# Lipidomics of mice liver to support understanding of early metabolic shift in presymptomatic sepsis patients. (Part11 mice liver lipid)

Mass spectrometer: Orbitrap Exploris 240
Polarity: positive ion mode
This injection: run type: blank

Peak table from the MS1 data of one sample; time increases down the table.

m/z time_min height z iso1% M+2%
833.607 16.66 6.1e4 - - -
688.520 16.66 5.8e4 - - -
469.296 16.66 5.6e4 - - -
909.556 16.66 5.0e4 - - -
578.939 16.66 4.9e4 - - -
590.551 16.66 4.7e4 - - -
759.672 16.67 7.4e4 - - -
779.575 16.67 6.6e4 - - -
682.512 16.67 5.7e4 - - -
408.919 16.67 5.5e4 - - -
301.148 16.67 5.2e4 - - -
584.359 16.67 5.1e4 - - -
486.867 16.67 5.0e4 - - -
714.528 16.68 9.9e4 - - -
821.601 16.68 7.1e4 - - -
783.574 16.68 6.8e4 - - -
487.393 16.68 6.2e4 - - -
675.508 16.68 5.9e4 - - -
615.455 16.68 5.7e4 - - -
391.342 16.68 5.1e4 - - -
826.606 16.68 5.0e4 - - -
595.874 16.68 4.7e4 - - -
923.745 16.69 2.0e5 1 65 -
871.715 16.69 1.5e5 1 53 -
918.848 16.69 1.4e5 1 63 -
892.831 16.69 1.1e5 1 52 -
830.609 16.69 8.5e4 - - -
776.234 16.69 7.5e4 - - -
726.532 16.69 7.4e4 - - -
691.506 16.69 7.3e4 - - -
305.303 16.69 6.4e4 - - -
787.078 16.69 6.0e4 - - -
760.553 16.70 1.0e5 - - -
372.244 16.70 1.0e5 - - -
930.848 16.70 9.5e4 - - -
838.613 16.70 6.8e4 - - -
795.585 16.70 6.3e4 - - -
251.047 16.70 5.9e4 - - -
211.144 16.70 5.4e4 - - -
981.598 16.70 5.0e4 - - -
1008.730 16.70 4.7e4 - - -
944.864 16.71 9.6e4 1 74 -
705.521 16.71 8.2e4 - - -
556.860 16.71 6.8e4 - - -
898.667 16.71 6.1e4 - - -
798.925 16.71 5.3e4 - - -
719.030 16.72 7.1e4 - - -
1042.769 16.72 5.7e4 - - -
820.599 16.72 5.2e4 - - -
672.526 16.73 5.4e4 - - -
748.052 16.73 4.8e4 - - -
695.520 16.75 6.0e4 - - -
521.829 16.75 5.5e4 - - -
914.347 16.75 5.1e4 - - -
775.565 16.76 6.9e4 - - -
818.592 16.76 6.4e4 - - -
576.535 16.76 5.1e4 - - -
718.530 16.77 6.5e4 - - -
860.718 16.77 5.4e4 - - -
309.227 16.77 5.2e4 - - -
740.879 16.77 5.1e4 - - -
953.581 16.77 4.8e4 - - -
806.593 16.78 9.2e4 - - -
301.142 16.78 7.8e4 - - -
801.588 16.79 7.9e4 - - -
770.564 16.80 6.8e4 - - -
656.494 16.81 6.0e4 - - -
843.742 16.82 2.1e5 1 46 -
894.662 16.82 7.3e4 - - -
834.615 16.82 6.8e4 - - -
1090.740 16.82 5.2e4 - - -
844.617 16.82 4.6e4 - - -
920.862 16.83 1.2e5 - - -
985.728 16.83 9.0e4 - - -
856.637 16.83 7.9e4 - - -
777.074 16.83 7.6e4 2 133 -
752.886 16.83 6.3e4 - - -
585.443 16.83 6.2e4 - - -
830.608 16.83 6.0e4 - - -
609.881 16.83 5.7e4 - - -
869.757 16.83 5.5e4 - - -
520.436 16.83 5.4e4 - - -
491.811 16.83 5.0e4 - - -
744.548 16.83 4.6e4 - - -
690.501 16.84 1.2e5 - - -
864.801 16.84 1.0e5 1 66 -
875.318 16.84 9.2e4 - - -
607.458 16.84 8.6e4 2 65 -
714.529 16.84 8.4e4 - - -
604.790 16.84 8.3e4 - - -
565.855 16.84 8.1e4 - - -
321.264 16.84 8.0e4 - - -
1043.771 16.84 7.4e4 - - -
717.523 16.84 6.7e4 - - -
557.445 16.84 6.3e4 - - -
1040.632 16.84 6.1e4 - - -
1071.792 16.84 5.9e4 - - -
372.184 16.84 5.9e4 - - -
441.887 16.84 5.7e4 - - -
437.875 16.84 5.5e4 - - -
550.843 16.84 5.4e4 - - -
554.176 16.85 1.3e5 - - -
832.607 16.85 1.3e5 - - -
772.568 16.85 1.2e5 - - -
646.474 16.85 1.0e5 - - -
661.495 16.85 9.8e4 - - -
1353.246 16.85 9.0e4 - - -
284.331 16.85 8.8e4 - - -
674.504 16.85 8.7e4 - - -
682.515 16.85 8.5e4 - - -
847.618 16.85 8.3e4 - - -
701.860 16.85 8.1e4 - - -
993.741 16.85 7.8e4 - - -
587.868 16.85 6.9e4 - - -
447.346 16.85 6.8e4 - - -
537.536 16.85 6.6e4 - - -
684.611 16.85 6.5e4 - - -
898.668 16.85 6.5e4 - - -
603.453 16.85 6.1e4 - - -
327.008 16.85 5.3e4 - - -
732.446 16.85 5.2e4 - - -
717.725 16.87 1.7e5 1 66 -
549.507 16.87 1.6e5 - - -
740.221 16.87 1.4e5 - - -
674.672 16.87 1.3e5 - - -
743.546 16.87 8.5e4 - - -
731.740 16.87 8.5e4 - - -
623.804 16.87 8.3e4 - - -
665.460 16.87 8.3e4 - - -
585.109 16.87 8.3e4 - - -
796.582 16.87 7.9e4 - - -
492.405 16.87 7.3e4 - - -
983.714 16.87 6.9e4 - - -
298.347 16.87 6.2e4 - - -
876.531 16.87 6.0e4 - - -
262.916 16.87 5.6e4 - - -
534.283 16.87 5.5e4 - - -
499.816 16.87 4.9e4 - - -
762.562 16.88 9.8e4 - - -
820.500 16.88 9.7e4 - - -
937.571 16.88 7.8e4 - - -
869.647 16.88 7.7e4 - - -
453.344 16.88 7.6e4 - - -
946.879 16.88 7.5e4 - - -
757.557 16.88 7.3e4 - - -
1008.729 16.88 6.8e4 - - -
859.628 16.88 6.6e4 - - -
791.588 16.88 6.6e4 - - -
726.532 16.88 6.1e4 - - -
299.062 16.88 6.1e4 - - -
840.624 16.88 5.8e4 - - -
236.168 16.88 5.6e4 - - -
281.055 16.88 4.7e4 - - -
274.274 16.89 1.7e5 - - -
805.493 16.89 1.1e5 - - -
760.549 16.89 9.7e4 - - -
1013.749 16.89 7.9e4 - - -
769.565 16.89 6.8e4 - - -
425.364 16.89 6.2e4 - - -
690.269 16.89 5.4e4 - - -
528.411 16.90 1.9e5 - - -
513.322 16.90 7.3e4 - - -
565.567 16.90 6.6e4 - - -
252.951 16.90 4.9e4 - - -
1101.315 16.91 4.7e4 - - -
979.764 16.92 6.1e4 - - -
791.912 16.92 5.1e4 - - -
808.592 16.93 7.1e4 - - -
836.621 16.93 6.5e4 - - -
794.581 16.94 6.2e4 - - -
212.143 16.94 6.1e4 - - -
734.528 16.94 5.8e4 - - -
1159.853 16.94 5.3e4 - - -
904.832 16.95 1.5e5 1 69 -
934.878 16.95 1.2e5 1 66 -
784.573 16.95 8.0e4 - - -
873.731 16.96 2.1e5 1 64 26
883.772 16.96 1.4e5 1 73 -
909.788 16.96 9.0e4 1 74 -
1014.752 16.96 8.2e4 - - -
817.277 16.96 8.1e4 - - -
789.078 16.96 7.0e4 - - -
899.746 16.96 6.7e4 - - -
560.871 16.96 6.4e4 - - -
900.749 16.96 6.3e4 - - -
497.424 16.96 5.8e4 - - -
735.537 16.96 5.0e4 - - -
960.896 16.98 8.2e4 - - -
759.673 16.98 6.5e4 - - -
815.597 16.98 6.4e4 - - -
909.555 16.98 5.7e4 - - -
498.452 16.98 5.6e4 - - -
584.438 16.98 5.1e4 - - -
775.564 16.98 4.8e4 - - -
818.592 16.99 7.4e4 - - -
363.310 16.99 6.1e4 - - -
521.829 16.99 5.7e4 - - -
408.919 16.99 4.9e4 - - -
743.044 17.00 6.1e4 - - -
743.679 17.00 6.0e4 - - -
436.400 17.00 5.7e4 - - -
767.562 17.00 5.3e4 - - -
631.393 17.00 5.1e4 - - -
785.579 17.00 5.1e4 - - -
855.971 17.01 6.7e4 1 83 -
719.536 17.01 6.2e4 - - -
777.573 17.02 8.9e4 - - -
535.335 17.02 5.9e4 - - -
934.684 17.02 5.7e4 - - -
754.554 17.02 5.1e4 - - -
847.618 17.03 6.9e4 - - -
691.505 17.03 5.8e4 - - -
674.504 17.03 5.1e4 - - -
236.167 17.03 5.0e4 - - -
833.607 17.03 5.0e4 - - -
830.609 17.04 6.1e4 - - -
723.582 17.04 5.1e4 - - -
914.348 17.05 6.6e4 - - -
953.041 17.05 5.0e4 - - -
543.842 17.06 7.2e4 - - -
795.583 17.06 7.2e4 - - -
876.531 17.06 5.4e4 - - -
573.359 17.06 5.2e4 - - -
871.772 17.07 8.9e4 1 48 -
849.630 17.07 5.5e4 - - -
983.713 17.07 5.4e4 - - -
866.816 17.08 1.3e5 1 70 -
895.335 17.08 6.0e4 - - -
923.883 17.08 4.7e4 - - -
779.577 17.10 7.5e4 - - -
934.028 17.10 5.6e4 - - -
1048.801 17.10 5.5e4 - - -
673.493 17.10 5.4e4 - - -
279.159 17.10 4.8e4 - - -
615.454 17.10 4.7e4 - - -
701.409 17.11 6.4e4 - - -
516.375 17.11 5.0e4 - - -
494.442 17.11 4.7e4 - - -
691.506 17.12 7.8e4 - - -
537.536 17.12 4.8e4 - - -
284.910 17.12 4.8e4 - - -
726.533 17.13 6.4e4 - - -
595.372 17.14 6.3e4 - - -
1008.729 17.14 4.7e4 - - -
339.345 17.14 4.6e4 - - -
1014.751 17.14 4.6e4 - - -
799.589 17.15 6.9e4 - - -
776.233 17.15 6.6e4 - - -
663.166 17.16 6.7e4 - - -
780.573 17.16 5.9e4 - - -
557.349 17.16 5.5e4 - - -
414.231 17.16 5.1e4 - - -
755.553 17.17 9.1e4 - - -
710.520 17.17 6.9e4 - - -
1042.770 17.17 6.9e4 - - -
763.563 17.17 5.4e4 - - -
865.529 17.17 5.3e4 - - -
786.577 17.18 5.0e4 - - -
909.556 17.18 5.0e4 - - -
624.138 17.19 8.3e4 - - -
229.108 17.19 4.6e4 - - -
922.880 17.21 1.2e5 1 63 -
762.560 17.21 8.2e4 - - -
587.868 17.21 7.6e4 - - -
659.480 17.21 5.5e4 - - -
909.867 17.21 5.3e4 - - -
743.213 17.21 5.3e4 - - -
901.762 17.22 1.5e5 1 56 -
906.848 17.22 9.4e4 1 71 -
808.593 17.22 6.6e4 - - -
672.527 17.22 6.0e4 - - -
491.309 17.22 5.9e4 - - -
861.631 17.22 5.4e4 - - -
636.981 17.23 7.8e4 - - -
719.536 17.23 7.1e4 - - -
836.622 17.23 6.9e4 - - -
911.803 17.23 6.0e4 - - -
571.430 17.23 4.7e4 - - -
815.596 17.24 7.2e4 - - -
784.575 17.24 6.4e4 - - -
408.919 17.24 5.8e4 - - -
735.539 17.24 5.8e4 - - -
991.735 17.24 5.7e4 - - -
549.918 17.24 5.5e4 - - -
541.451 17.24 5.3e4 - - -
775.690 17.24 4.9e4 - - -
252.951 17.24 4.8e4 - - -
847.618 17.25 6.8e4 - - -
821.603 17.25 6.1e4 - - -
956.709 17.25 5.7e4 - - -
756.554 17.25 5.7e4 - - -
578.939 17.25 5.6e4 - - -
603.453 17.25 5.1e4 - - -
792.090 17.25 4.8e4 - - -
469.393 17.25 4.8e4 - - -
485.388 17.26 5.3e4 - - -
692.837 17.26 5.2e4 - - -
656.494 17.26 4.9e4 - - -
281.055 17.26 4.7e4 - - -
537.536 17.27 4.8e4 - - -
767.563 17.28 6.8e4 - - -
309.227 17.28 5.3e4 - - -
900.806 17.28 5.2e4 - - -
803.589 17.29 8.8e4 - - -
834.616 17.29 6.1e4 - - -
769.566 17.29 6.1e4 - - -
236.168 17.30 5.6e4 - - -
895.334 17.32 6.8e4 - - -
875.985 17.32 6.7e4 - - -
1024.620 17.32 5.5e4 - - -
894.848 17.33 1.1e5 1 64 -
757.555 17.33 7.2e4 - - -
876.640 17.33 6.8e4 - - -
779.574 17.33 6.3e4 - - -
1048.803 17.33 5.8e4 - - -
322.210 17.33 4.9e4 - - -
775.564 17.34 6.8e4 - - -
587.868 17.34 6.6e4 - - -
714.527 17.34 5.9e4 - - -
899.805 17.34 5.9e4 - - -
717.523 17.34 5.7e4 - - -
854.623 17.34 4.8e4 - - -
372.184 17.34 4.6e4 - - -
820.602 17.35 8.1e4 - - -
516.374 17.35 5.9e4 - - -
777.576 17.36 8.2e4 - - -
806.595 17.36 7.4e4 - - -
855.971 17.36 7.0e4 - - -
743.678 17.36 5.1e4 - - -
1021.702 17.36 5.0e4 - - -
796.582 17.37 7.5e4 - - -
991.735 17.37 6.1e4 - - -
682.515 17.37 6.0e4 - - -
835.617 17.38 7.1e4 - - -
894.663 17.38 6.8e4 - - -
565.567 17.38 5.2e4 - - -
534.284 17.38 4.8e4 - - -
818.594 17.39 9.0e4 - - -
898.668 17.39 7.5e4 - - -
785.577 17.39 6.5e4 - - -
734.527 17.39 6.4e4 - - -
496.384 17.39 4.6e4 - - -
972.720 17.40 5.4e4 - - -
406.389 17.40 4.9e4 - - -
850.626 17.40 4.6e4 - - -
786.578 17.41 9.3e4 - - -
783.575 17.41 6.9e4 - - -
675.507 17.41 6.5e4 - - -
576.535 17.41 5.6e4 - - -
584.359 17.41 5.1e4 - - -
281.055 17.41 4.8e4 - - -
505.863 17.41 4.7e4 - - -
529.414 17.41 4.6e4 - - -
772.568 17.42 7.6e4 - - -
728.535 17.42 7.1e4 - - -
768.562 17.44 5.7e4 - - -
299.062 17.44 5.5e4 - - -
559.425 17.44 5.0e4 - - -
964.926 17.45 1.8e5 1 60 -
929.793 17.45 9.1e4 - - -
746.561 17.45 8.3e4 - - -
755.222 17.45 8.2e4 - - -
927.688 17.45 8.1e4 - - -
673.494 17.45 6.4e4 - - -
705.520 17.45 6.4e4 - - -
229.180 17.45 5.1e4 - - -
659.480 17.45 5.0e4 - - -
913.820 17.46 2.1e5 1 56 -
950.911 17.46 8.2e4 - - -
934.878 17.46 6.3e4 - - -
876.641 17.46 4.7e4 - - -
895.662 17.46 4.7e4 - - -
953.042 17.47 6.1e4 - - -
936.892 17.47 6.1e4 - - -
983.715 17.47 5.6e4 - - -
741.544 17.47 5.3e4 - - -
847.617 17.48 6.0e4 - - -
760.057 17.48 5.1e4 - - -
793.578 17.48 5.1e4 - - -
267.132 17.48 4.9e4 - - -
861.632 17.49 7.0e4 - - -
833.606 17.50 8.1e4 - - -
585.443 17.50 7.1e4 - - -
784.574 17.50 6.6e4 - - -
410.856 17.50 6.2e4 - - -
549.918 17.50 4.9e4 - - -
464.431 17.50 4.8e4 - - -
1130.335 17.51 4.6e4 - - -
811.605 17.52 8.9e4 - - -
978.943 17.52 7.6e4 1 83 -
776.573 17.52 7.1e4 - - -
1071.792 17.52 5.7e4 - - -
579.362 17.52 5.1e4 - - -
927.834 17.53 1.0e5 - - -
923.882 17.53 9.4e4 - - -
791.587 17.53 8.2e4 - - -
996.604 17.53 6.3e4 - - -
848.626 17.53 5.9e4 - - -
937.571 17.53 5.3e4 - - -
728.659 17.53 5.3e4 - - -
